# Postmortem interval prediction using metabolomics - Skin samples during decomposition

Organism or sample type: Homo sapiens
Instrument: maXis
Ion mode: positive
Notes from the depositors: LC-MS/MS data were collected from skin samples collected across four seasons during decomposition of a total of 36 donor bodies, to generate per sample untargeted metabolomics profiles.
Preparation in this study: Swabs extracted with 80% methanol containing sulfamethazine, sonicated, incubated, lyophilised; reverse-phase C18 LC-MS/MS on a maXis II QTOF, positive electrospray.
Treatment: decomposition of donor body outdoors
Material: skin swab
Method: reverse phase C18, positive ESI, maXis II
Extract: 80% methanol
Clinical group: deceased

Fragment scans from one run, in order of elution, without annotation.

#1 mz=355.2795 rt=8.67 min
strong (>30%): 139.152 261.258 313.310 314.322 335.245 353.089 353.261 353.323

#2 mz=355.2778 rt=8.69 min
strong (>30%): 355.280
medium (5-30%): 95.059 104.078 139.145 161.133 163.070 235.067 285.302 314.305 331.303 333.009 352.363 353.200 353.278

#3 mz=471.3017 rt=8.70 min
strong (>30%): 97.068 99.081 111.104 139.046 159.122 177.127 188.118 211.136 234.226 257.196 270.254 281.276 295.283 393.700 396.383 417.443 419.311 431.389 433.343 455.342 455.395 456.370 466.129 468.379 469.354 469.373
medium (5-30%): 219.180 351.434

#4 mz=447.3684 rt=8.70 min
strong (>30%): 283.268 333.105 393.356 411.367 412.366 445.233 445.351
medium (5-30%): 128.115 135.113 149.035 149.061 157.099 169.158 175.120 189.106 191.101 209.083 288.105 349.371 353.331 368.168 370.382 372.301 382.337 394.319 412.311 413.373 445.125

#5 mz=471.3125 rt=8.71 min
strong (>30%): 471.311
medium (5-30%): 108.118 111.092 197.234 215.089 233.231 267.073 311.145 395.382 398.267 433.321 453.438 467.791 469.297 469.333
weak (<5%): 195.149 233.079 233.167 466.355

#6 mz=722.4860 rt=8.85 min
strong (>30%): 383.141 439.198 495.262 551.326 607.385 663.453 664.448
medium (5-30%): 99.078 187.101 235.121 245.134 251.042 307.119 327.030 327.062 353.170 440.202 496.267 552.311 607.292 608.378 608.410 663.316 664.378 665.455 685.363 685.425 719.534

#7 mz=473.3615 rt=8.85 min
strong (>30%): 429.365 430.379
medium (5-30%): 137.099 159.074 163.112 169.078 175.112 178.131 186.129 191.097 213.118 213.188 218.195 239.186 243.179 245.191 268.208 273.214 284.709 287.274 341.298 395.355 411.383 412.353 431.376 435.197 442.729 471.332

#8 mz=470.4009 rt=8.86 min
strong (>30%): 429.368 430.405
medium (5-30%): 81.069 125.097 145.095 161.141 163.114 177.101 196.129 213.170 217.142 217.162 255.213 256.219 257.144 271.208 275.282 328.299 341.277 349.174 356.259 411.337 411.365 427.352 430.367 448.376 454.351 468.347

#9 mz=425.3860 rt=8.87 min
strong (>30%): 107.083 121.099 179.183 180.988 237.060 311.129 391.346 423.359
medium (5-30%): 117.097 135.114 181.162 189.164 190.167 225.165 233.167 237.188 239.094 271.250 287.253 321.257 349.155 349.187 349.324 352.275 364.987 367.217 405.409 423.322

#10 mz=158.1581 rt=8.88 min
strong (>30%): 158.151
medium (5-30%): 157.098 158.071 158.341

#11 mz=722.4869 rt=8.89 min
strong (>30%): 495.266 551.313 663.462 664.462 685.427
medium (5-30%): 163.113 237.229 239.166 252.056 296.176 365.140 383.120 383.148 439.200 440.250 440.341 496.266 551.265 552.327 607.393 608.384 663.354 665.484 685.477 686.382 719.543 720.512 722.482

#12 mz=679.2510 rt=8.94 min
strong (>30%): 337.108 365.136
medium (5-30%): 115.058 132.090 147.088 215.169 238.107 251.054 254.002 338.095 340.350 341.364 366.130 419.203 439.235 467.301 495.266 551.282 552.319 607.387 608.401 635.462 663.147 663.463 664.461 677.413 677.461 677.540

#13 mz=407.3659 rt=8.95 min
strong (>30%): 203.181 217.187 407.362
medium (5-30%): 95.079 97.059 107.063 111.113 121.101 127.074 145.099 151.155 157.042 159.118 161.117 177.133 187.141 191.180 204.164 205.192 229.165 239.177 243.200 245.222 255.223 263.239 372.319 389.367 405.317

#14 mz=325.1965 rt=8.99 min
strong (>30%): 325.196
medium (5-30%): 177.165 245.156 267.139 284.255

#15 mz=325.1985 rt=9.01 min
strong (>30%): 202.875 215.871 267.141 284.835 322.375

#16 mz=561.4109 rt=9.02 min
strong (>30%): 561.410
medium (5-30%): 149.050 163.000 167.144 201.159 220.174 255.241 260.207 263.241 269.173 281.300 283.255 289.175 301.305 323.225 337.111 388.209 389.226 390.249 423.377 436.366 447.290 459.396 523.446 525.468 534.311 559.388 559.458

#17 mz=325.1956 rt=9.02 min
strong (>30%): 325.198
medium (5-30%): 109.099 124.080 137.000 187.137 213.013 251.103
weak (<5%): 195.183 267.130 323.190 323.265

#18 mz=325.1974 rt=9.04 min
strong (>30%): 325.201
medium (5-30%): 99.041 196.148 214.044 227.914 291.212 307.261 323.183 323.239
weak (<5%): 307.196 323.297

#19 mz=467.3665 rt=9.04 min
strong (>30%): 467.366
medium (5-30%): 111.048 123.095 153.094 169.092 191.166 226.129 266.082 314.238 364.149 374.316 375.160 393.332 411.277 441.112 465.347
weak (<5%): 364.801 430.358 430.452

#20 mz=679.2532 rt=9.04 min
strong (>30%): 337.104 365.134 366.138
medium (5-30%): 183.096 199.164 205.101 233.175 261.112 295.192 323.296 338.103 360.205 383.251 407.372 426.261 439.220 603.319 607.387 677.367 677.401 677.457 677.526 677.569
weak (<5%): 209.105 337.285 359.235 364.985 659.500

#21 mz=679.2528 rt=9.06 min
strong (>30%): 337.103 365.131
medium (5-30%): 137.090 157.088 189.102 211.130 242.137 266.093 287.275 337.040 338.070 338.118 351.239 366.141 376.196 393.211 409.241 420.240 524.456 579.420 608.448 647.376 659.367 663.334 676.586 677.426 677.480 677.530

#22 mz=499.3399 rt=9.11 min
strong (>30%): 499.336
medium (5-30%): 114.059 117.089 123.118 198.138 215.087 244.163 259.089 397.420 412.344 476.398 496.400 497.395

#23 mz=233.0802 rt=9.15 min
strong (>30%): 233.077
medium (5-30%): 188.101

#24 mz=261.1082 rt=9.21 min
strong (>30%): 222.034

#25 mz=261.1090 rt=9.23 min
strong (>30%): 261.108
medium (5-30%): 260.653 261.041
weak (<5%): 260.130

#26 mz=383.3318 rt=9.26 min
strong (>30%): 383.334
medium (5-30%): 93.048 157.094 173.117 191.155 213.142 229.191 261.260 297.248 323.314 335.292 381.352
weak (<5%): 268.116

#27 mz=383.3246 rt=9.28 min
strong (>30%): 97.098 145.100 184.022 240.173 248.240 297.274 366.322 367.190 381.147 381.201

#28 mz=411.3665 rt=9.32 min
strong (>30%): 411.361
medium (5-30%): 83.078 99.082 123.124 162.906 163.107 165.127 169.097 171.120 199.136 208.753 255.188 257.231 393.407 394.328 395.353 409.160 409.220 409.347
weak (<5%): 297.211 369.092

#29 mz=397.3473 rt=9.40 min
strong (>30%): 83.055 133.067 152.141 159.109 161.082 161.094 177.147 201.098 273.253 337.099 337.184 395.321 395.368
medium (5-30%): 137.141 158.090 161.137 164.158 195.816 205.183 261.248 285.204 325.276 338.119 339.109 342.693 379.329 395.223 395.270

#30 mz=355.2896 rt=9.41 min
strong (>30%): 355.285
medium (5-30%): 269.186 278.253 312.324
weak (<5%): 353.346

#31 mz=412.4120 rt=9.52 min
strong (>30%): 412.410
medium (5-30%): 156.128 159.116 163.112 231.176 275.274 281.142 353.323 370.401 377.284 394.409 395.319 410.307 410.428

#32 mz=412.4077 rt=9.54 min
strong (>30%): 412.409
medium (5-30%): 98.077 111.076 128.097 156.108 207.092 282.977 329.134 338.377 355.234 377.388 394.412 395.214 410.399

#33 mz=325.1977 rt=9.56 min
strong (>30%): 325.199
medium (5-30%): 233.897 269.144 308.174

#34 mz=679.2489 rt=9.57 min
strong (>30%): 337.103 365.133
medium (5-30%): 284.268 338.099 366.091 366.128 367.133 677.517
weak (<5%): 125.127 149.139 153.078 218.117 263.225 279.209 283.237 285.016 314.221 323.288 337.232 338.069 365.062 409.339 513.246 676.516 677.467

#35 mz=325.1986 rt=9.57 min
strong (>30%): 325.200
medium (5-30%): 261.908 269.127 309.201 310.262
weak (<5%): 299.090

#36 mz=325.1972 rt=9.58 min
strong (>30%): 226.123 233.145 291.183 305.251 309.225
medium (5-30%): 204.867

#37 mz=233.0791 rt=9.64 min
strong (>30%): 233.081
medium (5-30%): 118.029 155.103 215.100

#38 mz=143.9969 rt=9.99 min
strong (>30%): 97.104 105.035 118.971 121.966 125.961 132.962 133.974 135.966
medium (5-30%): 84.965 100.997 115.960 116.001 117.957 120.961 121.925 122.016 129.136 130.955 131.964 136.991 137.013 138.867 143.999

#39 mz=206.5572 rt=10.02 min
strong (>30%): 105.034 161.998
medium (5-30%): 84.954 105.007 125.987 135.034 143.982 144.001 161.937 185.023 196.956 202.956 204.955
weak (<5%): 105.065 176.986
